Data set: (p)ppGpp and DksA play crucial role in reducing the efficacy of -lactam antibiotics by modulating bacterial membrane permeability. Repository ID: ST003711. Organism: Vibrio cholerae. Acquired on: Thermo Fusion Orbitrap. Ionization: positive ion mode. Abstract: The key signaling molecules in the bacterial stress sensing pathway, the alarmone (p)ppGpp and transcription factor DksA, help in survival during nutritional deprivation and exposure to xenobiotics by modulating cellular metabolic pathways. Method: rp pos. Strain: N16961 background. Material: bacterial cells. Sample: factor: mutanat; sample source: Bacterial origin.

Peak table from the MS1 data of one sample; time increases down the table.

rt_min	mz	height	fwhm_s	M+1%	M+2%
1.23	280.0967	4.3e3	12	-	-
1.23	115.0503	4.2e3	25	-	-
1.26	373.1057	4.4e4	28	-	-
1.26	261.0371	2.7e4	7	-	-
1.26	320.3160	1.7e4	58	-	-
1.26	306.3003	1.5e4	101	-	-
1.26	172.9770	1.2e4	41	-	-
1.26	271.0901	1.0e4	12	-	-
1.26	125.9863	9.9e3	25	-	-
1.26	375.2240	7.3e3	14	-	-
1.26	113.9638	4.8e3	32	-	-
1.26	181.0711	4.5e3	11	-	-
1.28	174.9914	1.6e4	7	-	-
1.28	176.0554	1.2e4	11	-	-
1.28	193.1220	6.6e3	30	-	-
1.31	130.9652	2.0e4	18	-	-
1.34	125.0382	1.9e4	34	-	-
1.34	382.1720	7.6e3	14	-	-
1.34	199.1077	6.1e3	16	-	-
1.34	205.1224	5.1e3	9	-	-
1.37	168.0655	2.6e4	12	-	-
1.37	236.0765	7.3e3	11	-	-
1.37	309.0890	6.3e3	7	-	-
1.37	352.0551	5.3e3	7	-	-
1.37	276.1079	5.0e3	9	-	-
1.37	464.1306	4.9e3	11	-	-
1.37	121.0166	4.4e3	28	-	-
1.37	267.2319	4.3e3	35	-	-
1.37	297.2789	4.0e3	16	-	-
1.40	330.0731	4.2e4	12	-	-
1.40	104.0530	4.0e4	9	-	-
1.40	251.0697	2.3e4	11	-	-
1.40	148.0427	2.1e4	9	-	-
1.40	172.0403	1.0e4	9	-	-
1.40	137.0458	8.0e3	18	-	-
1.40	702.0922	7.9e3	14	-	-
1.40	232.9969	7.8e3	9	-	-
1.40	289.1507	7.5e3	9	-	-
1.40	359.3157	7.3e3	57	-	-
1.40	232.1010	5.8e3	12	-	-
